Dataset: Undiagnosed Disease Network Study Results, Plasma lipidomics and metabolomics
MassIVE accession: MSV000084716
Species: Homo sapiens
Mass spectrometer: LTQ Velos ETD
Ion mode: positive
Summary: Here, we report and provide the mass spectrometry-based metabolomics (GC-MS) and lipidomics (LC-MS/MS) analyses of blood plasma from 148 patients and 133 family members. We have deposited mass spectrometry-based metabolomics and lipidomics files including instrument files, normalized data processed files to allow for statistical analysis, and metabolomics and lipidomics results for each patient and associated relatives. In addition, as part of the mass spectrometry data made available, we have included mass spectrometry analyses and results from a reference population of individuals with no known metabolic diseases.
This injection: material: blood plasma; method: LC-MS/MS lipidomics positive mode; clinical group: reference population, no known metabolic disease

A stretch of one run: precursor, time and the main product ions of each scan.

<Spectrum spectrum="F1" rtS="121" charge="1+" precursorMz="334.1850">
<mz_array>97.1148 99.0938 101.1188 111.1365 113.1196 115.1461 149.1156 153.1555 155.1140 157.1683 167.0687 169.1695 171.0827 274.2455 299.1900 316.1974 317.2150 334.1877</mz_array>
<intensity_array>37 22 43 19 28 26 23 8 11 24 15 23 41 11 20 65 100 75</intensity_array>
</Spectrum>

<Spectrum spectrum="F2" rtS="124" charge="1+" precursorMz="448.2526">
<mz_array>99.0136 109.0233 111.1250 113.1026 115.0357 123.1340 141.0690 155.0474 157.0957 169.1495 204.1835 301.0431 318.1547 371.2259 381.2853 413.1876 430.1461 431.1700</mz_array>
<intensity_array>16 12 8 11 17 14 13 7 16 24 9 7 31 10 9 22 30 100</intensity_array>
</Spectrum>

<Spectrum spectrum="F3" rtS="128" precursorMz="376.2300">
<mz_array>97.0550 99.0252 101.0923 109.0632 111.0953 113.0557 115.1562 123.1081 141.0722 157.0815 169.1950 299.1080 316.1696 325.2132 330.9111 341.2557 358.3466 359.1680</mz_array>
<intensity_array>12 42 6 6 6 9 7 7 6 59 7 8 6 6 16 42 26 100</intensity_array>
</Spectrum>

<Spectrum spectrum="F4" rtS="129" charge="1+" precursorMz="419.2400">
<mz_array>99.0434 99.0569 104.8599 123.0799 137.0971 321.1532 328.1335 346.6859 409.4450</mz_array>
<intensity_array>100 37 44 91 52 43 41 36 43</intensity_array>
</Spectrum>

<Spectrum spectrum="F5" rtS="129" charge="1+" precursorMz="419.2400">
<mz_array>99.1010 123.1347 127.1597 249.1747 289.0857 293.0598 321.1761 331.2922 342.2452 359.1019 361.2485 373.2824 375.2947 383.1959 384.2623 391.2543 401.2222 402.2818</mz_array>
<intensity_array>6 7 6 6 8 9 7 7 6 26 9 9 11 16 13 6 100 56</intensity_array>
</Spectrum>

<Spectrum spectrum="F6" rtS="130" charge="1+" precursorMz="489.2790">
<mz_array>181.1911 359.3053 369.1274 389.3978 391.1282 401.3477 411.3252 426.3056 429.2898 431.1979 443.3925 453.3343 454.3152 471.2596 472.2420 477.9776 480.8203 481.4464</mz_array>
<intensity_array>5 17 11 8 16 8 6 6 14 11 9 9 17 100 75 8 100 8</intensity_array>
</Spectrum>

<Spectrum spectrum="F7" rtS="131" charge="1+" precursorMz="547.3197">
<mz_array>245.1707 289.2494 309.3020 417.3176 427.2855 449.2218 459.3246 470.3148 473.3887 487.2963 489.3542 503.5367 511.6557 512.4135 528.6561 529.4636 530.3672 538.8278</mz_array>
<intensity_array>9 9 8 51 11 23 21 8 7 18 13 8 12 30 18 100 57 29</intensity_array>
</Spectrum>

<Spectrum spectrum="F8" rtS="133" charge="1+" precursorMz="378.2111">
<mz_array>97.0680 99.1022 101.0585 111.1446 113.1041 115.1295 123.1048 141.1082 155.1174 156.9955 231.1752 248.2598 333.2770 343.2549 360.2579 361.1710 369.2669 369.8680</mz_array>
<intensity_array>44 65 30 28 37 54 19 32 19 44 16 42 18 29 100 85 33 24</intensity_array>
</Spectrum>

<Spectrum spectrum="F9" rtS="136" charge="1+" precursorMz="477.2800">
<mz_array>113.0283 123.0848 346.3332 347.1557 389.3097 403.2332 413.3435 414.2838 417.2980 419.2311 431.1691 433.2045 441.2209 442.2213 458.3755 459.2596 460.2164 468.2512</mz_array>
<intensity_array>5 5 7 8 6 6 9 6 14 8 13 6 9 16 15 100 65 7</intensity_array>
</Spectrum>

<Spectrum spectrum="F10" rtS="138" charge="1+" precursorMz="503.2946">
<mz_array>265.2056 297.0833 371.2753 373.0952 397.2491 415.2477 443.2548 445.3842 457.3804 459.3458 467.2508 468.3601 471.2286 484.3493 485.3537 486.2983 494.2346 494.9128</mz_array>
<intensity_array>11 9 10 19 9 31 16 16 8 14 13 19 14 11 100 58 13 45</intensity_array>
</Spectrum>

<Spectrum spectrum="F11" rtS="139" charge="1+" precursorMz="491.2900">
<mz_array>123.0833 291.1559 305.1554 361.2149 403.3058 428.2810 429.3631 431.2474 433.2242 445.3606 447.2871 455.2322 456.2082 473.2314 474.2633 482.0190</mz_array>
<intensity_array>4 5 5 7 10 4 7 12 7 7 7 10 15 82 100 8</intensity_array>
</Spectrum>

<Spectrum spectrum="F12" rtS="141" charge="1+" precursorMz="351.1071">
<mz_array>123.0928 165.0093 225.1927 237.1737 261.1511 263.1429 276.2444 277.2764 289.0935 291.2217 293.1305 305.2871 307.1337 309.2081 315.2519 319.1975 323.2543 333.1540</mz_array>
<intensity_array>8 5 5 9 5 5 4 8 12 15 11 19 9 6 16 11 7 100</intensity_array>
</Spectrum>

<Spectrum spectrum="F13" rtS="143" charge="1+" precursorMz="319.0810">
<mz_array>99.1138 157.1832 177.1584 193.1202 205.1953 209.2194 221.2459 231.1414 259.0638 261.0446 273.1444 275.2483 277.1016 283.2581 284.2084 291.3617 301.2057 302.1474</mz_array>
<intensity_array>6 9 7 13 11 6 8 7 11 10 13 6 9 17 6 7 100 28</intensity_array>
</Spectrum>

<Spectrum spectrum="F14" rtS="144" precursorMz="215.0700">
<mz_array>71.0360 83.0778 97.0349 101.1134 119.0600 165.0417 197.1228</mz_array>
<intensity_array>7 19 9 24 100 11 5</intensity_array>
</Spectrum>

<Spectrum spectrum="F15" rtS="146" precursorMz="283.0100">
<mz_array>89.0481 123.0953 133.0246 139.0623 169.0076 177.0998 195.1164 209.1614 221.2220 223.1402 225.0757 237.1575 239.1527 241.1116 247.0733 255.1992 264.2669 265.1471</mz_array>
<intensity_array>54 11 90 6 6 100 21 4 15 9 9 16 16 6 9 5 6 93</intensity_array>
</Spectrum>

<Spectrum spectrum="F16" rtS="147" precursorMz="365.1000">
<mz_array>185.0416 203.0522 347.2563 365.1047</mz_array>
<intensity_array>13 21 1 100</intensity_array>
</Spectrum>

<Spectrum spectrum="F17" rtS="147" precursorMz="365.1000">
<mz_array>123.1604 185.0301 193.2243 195.0249 203.0032 251.1467 265.1121 277.2285 291.1626 305.2381 307.1323 319.2908 323.2659 329.2619 337.2331 346.3066 347.2063 348.0005</mz_array>
<intensity_array>7 92 5 5 89 6 6 7 7 18 18 18 5 14 5 6 100 8</intensity_array>
</Spectrum>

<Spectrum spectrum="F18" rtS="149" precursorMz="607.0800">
<mz_array>315.0407 589.4354 598.1769</mz_array>
<intensity_array>100 14 5</intensity_array>
</Spectrum>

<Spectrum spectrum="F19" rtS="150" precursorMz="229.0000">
<mz_array>117.0463 147.0455 165.0752 199.0209 211.0543</mz_array>
<intensity_array>12 35 100 8 8</intensity_array>
</Spectrum>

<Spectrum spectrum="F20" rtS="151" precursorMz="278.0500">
<mz_array>109.1500 164.2140 200.0200 232.2698 242.1534 243.1080 246.0365 259.1757 260.1554 261.0142</mz_array>
<intensity_array>4 5 15 10 7 5 22 18 58 100</intensity_array>
</Spectrum>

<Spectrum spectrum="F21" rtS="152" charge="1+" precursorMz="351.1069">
<mz_array>123.1391 165.1983 179.2093 207.1518 237.2380 249.2031 251.1599 263.3224 269.3267 276.2270 277.3342 279.1518 289.3387 291.1176 293.2730 305.3123 318.9829 333.2849</mz_array>
<intensity_array>16 25 8 9 22 12 13 26 8 10 11 10 12 52 49 17 27 100</intensity_array>
</Spectrum>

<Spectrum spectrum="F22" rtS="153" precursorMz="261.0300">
<mz_array>183.0179 228.9774</mz_array>
<intensity_array>90 100</intensity_array>
</Spectrum>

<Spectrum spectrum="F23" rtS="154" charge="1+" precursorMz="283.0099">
<mz_array>89.0511 123.1176 133.0265 177.0962 195.1033 209.0753 221.2127 223.0637 225.2014 237.1754 239.1775 265.1837</mz_array>
<intensity_array>56 15 84 100 22 5 6 10 6 6 10 58</intensity_array>
</Spectrum>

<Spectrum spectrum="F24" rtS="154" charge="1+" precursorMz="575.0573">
<mz_array>181.0836 283.0098 315.0360</mz_array>
<intensity_array>4 100 100</intensity_array>
</Spectrum>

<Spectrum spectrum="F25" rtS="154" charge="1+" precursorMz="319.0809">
<mz_array>99.0431 163.1491 169.0325 205.0802 234.9062 259.1145 287.1220</mz_array>
<intensity_array>37 19 18 21 18 100 29</intensity_array>
</Spectrum>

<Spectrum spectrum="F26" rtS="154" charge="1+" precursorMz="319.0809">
<mz_array>113.1194 123.0868 125.1438 157.0853 169.1283 193.1055 205.1945 221.1396 231.0765 259.1162 261.2635 273.1702 276.9376 278.0826 283.2273 287.1080 301.2130 302.2517</mz_array>
<intensity_array>7 10 8 31 11 9 12 17 9 32 13 11 8 8 13 13 100 57</intensity_array>
</Spectrum>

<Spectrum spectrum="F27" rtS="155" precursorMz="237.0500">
<mz_array>118.9992 123.1133 149.1058 165.2014 177.1449 179.2283 191.1679 195.2160 201.1420 205.1018 209.2086 219.1544 237.0480</mz_array>
<intensity_array>4 5 3 2 8 12 4 4 5 17 2 45 100</intensity_array>
</Spectrum>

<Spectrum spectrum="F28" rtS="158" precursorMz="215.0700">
<mz_array>83.0478 96.9867 101.0677 119.0502 164.9893 183.1064 197.0377</mz_array>
<intensity_array>18 9 23 100 10 4 10</intensity_array>
</Spectrum>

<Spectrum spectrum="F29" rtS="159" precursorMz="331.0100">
<mz_array>103.0123 104.9920 132.9866 147.0027 151.0518 173.0185 181.0631 235.1090 237.0482 248.9651 249.0558 249.1079 253.1199 262.9808 271.0915 273.1070 298.9843 331.0098</mz_array>
<intensity_array>1 6 1 1 2 1 1 2 1 2 1 1 3 2 2 1 2 100</intensity_array>
</Spectrum>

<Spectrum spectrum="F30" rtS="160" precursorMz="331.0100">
<mz_array>181.1558 203.1732 231.1321 235.1258 248.1213 249.0743 253.0855 256.2176 263.0666 271.1783 273.1979 281.1535 285.1559 287.2666 295.1515 298.9833 313.1578 314.2619</mz_array>
<intensity_array>6 8 12 10 8 49 38 6 16 19 8 6 9 9 5 100 52 9</intensity_array>
</Spectrum>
